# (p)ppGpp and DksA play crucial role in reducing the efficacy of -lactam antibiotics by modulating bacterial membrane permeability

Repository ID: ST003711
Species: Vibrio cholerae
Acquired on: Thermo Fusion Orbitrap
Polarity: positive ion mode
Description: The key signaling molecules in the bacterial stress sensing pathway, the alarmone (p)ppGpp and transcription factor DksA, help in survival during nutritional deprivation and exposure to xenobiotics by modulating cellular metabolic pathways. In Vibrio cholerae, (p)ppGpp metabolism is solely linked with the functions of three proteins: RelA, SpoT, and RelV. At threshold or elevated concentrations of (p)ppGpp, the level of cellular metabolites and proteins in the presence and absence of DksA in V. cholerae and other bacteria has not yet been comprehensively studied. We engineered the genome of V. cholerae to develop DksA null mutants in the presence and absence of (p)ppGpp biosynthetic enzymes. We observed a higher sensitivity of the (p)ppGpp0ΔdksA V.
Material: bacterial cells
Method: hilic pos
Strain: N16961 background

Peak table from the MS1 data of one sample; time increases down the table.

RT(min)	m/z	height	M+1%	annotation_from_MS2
0.87	603.4035	3.6e5	-
0.90	504.3241	2.7e6	31
0.90	678.5073	1.5e6	40	C36H73NO8P+
0.90	492.3240	1.0e6	31
0.90	704.5227	9.4e5	40	C38H75NO8P+
0.90	545.3505	7.3e5	-
0.90	676.4914	7.0e5	40	C36H71NO8P+
0.90	699.4365	3.7e5	42
0.90	417.1264	3.6e5	-
0.90	475.2973	3.1e5	31	C28H44O4P+
0.90	525.2531	3.0e5	28
0.90	532.3549	2.7e5	-
0.90	725.4520	2.2e5	-
0.90	336.3109	1.8e5	18
0.90	487.2974	1.7e5	29
0.90	697.4207	1.7e5	-
0.90	416.2678	1.6e5	-
0.90	343.0743	1.5e5	-
0.90	403.1107	1.5e5	-
0.90	650.4758	1.5e5	36	C34H69NO8P+
0.90	513.2533	1.1e5	-
0.90	444.2991	9.6e4	-
0.90	440.2678	9.4e4	-
0.93	460.2941	1.8e5	21
0.93	749.5448	9.9e4	-
0.96	764.5437	4.7e6	45	PG 34:2, C40H75O10P [M+NH4]+
0.96	575.5035	1.3e6	40
0.96	721.5017	8.6e5	41	C38H73O10P [M+H]+
0.96	759.4572	7.0e5	44
0.96	785.4727	4.7e5	43
0.96	747.5164	3.5e5	44	C40H76O10P+
0.96	792.5749	2.8e5	48	PG 36:2, C42H79O10P [M+NH4]+
0.96	757.4420	2.3e5	-
0.96	577.5196	1.2e5	48
0.98	738.5281	9.9e6	44	PG 32:1, C38H73O10P [M+NH4]+
0.98	736.5127	3.4e6	44	PG 32:2, C38H71O10P [M+NH4]+
0.98	549.4880	3.4e6	38	C35H65O4+
0.98	547.4722	1.0e6	37
0.98	711.4956	9.9e5	-
0.98	710.4967	8.0e5	-
0.98	712.5125	6.3e5	41
0.98	521.4565	2.9e5	35	C33H61O4+
0.98	523.4722	2.9e5	36	C33H63O4+
0.98	719.4858	2.8e5	39
0.98	684.4818	1.0e5	43
1.01	670.4679	7.0e6	45	C40H64NO7+
1.01	698.4990	2.5e6	47	C42H68NO7+
1.01	691.3969	1.1e6	41
1.01	547.4586	1.0e6	-	C32H59N4O3+
1.01	548.3006	5.8e5	-
1.01	716.4007	5.4e5	-
1.01	680.4801	4.0e5	40
1.01	719.4282	3.3e5	44
1.01	642.4364	2.7e5	-	C38H60NO7+
1.01	653.4413	2.6e5	44
1.01	663.4538	1.9e5	44
1.01	778.5983	1.2e5	63
1.01	776.5822	1.1e5	-
1.04	315.2530	2.3e6	19	Dibutyl sebacate, C18H34O4 [M+H]+
1.04	523.2454	1.8e6	30
1.04	431.1788	9.9e5	-
1.04	332.2795	6.2e5	-	C18H34O4 [M+NH4]+
1.04	531.2741	2.7e5	-
1.07	414.2156	8.1e6	-
1.07	502.3162	4.1e6	31	C29H44NO6+
1.07	434.3124	2.0e6	24	C23H40N5O3+
1.07	485.2896	1.4e6	27	C29H41O6+
1.07	398.2413	9.3e5	19
1.07	550.4464	4.0e5	-
1.07	392.2547	1.8e5	-
1.07	456.4413	1.8e5	-
1.07	662.4754	1.6e5	37
1.07	391.2217	1.4e5	-
1.07	409.2809	1.3e5	-
1.07	484.4726	1.1e5	-
1.07	386.3266	1.1e5	-
1.07	427.2466	1.1e5	-
1.07	445.2124	9.8e4	-
1.07	408.3679	9.7e4	-
1.10	393.2861	6.6e7	22
1.10	376.2597	1.2e7	23	C21H34N3O3+
1.10	768.5376	3.8e6	44
1.10	789.4670	2.0e6	47
1.10	437.1933	1.2e6	25
1.10	372.3474	6.7e5	23
1.10	751.5115	4.7e5	52
1.10	421.3173	4.4e5	22
1.10	482.4048	2.3e5	-
1.10	773.4938	2.0e5	42
1.10	518.3109	1.6e5	-
1.10	526.4313	1.6e5	-
1.10	446.2534	1.6e5	-
1.10	452.3939	1.4e5	25
1.10	438.3792	1.4e5	-
1.10	331.2843	1.4e5	-
1.10	496.4204	1.3e5	-
1.10	449.3490	1.3e5	23
1.10	328.3210	1.3e5	-
1.10	468.3901	1.2e5	-
1.10	540.4466	1.2e5	-
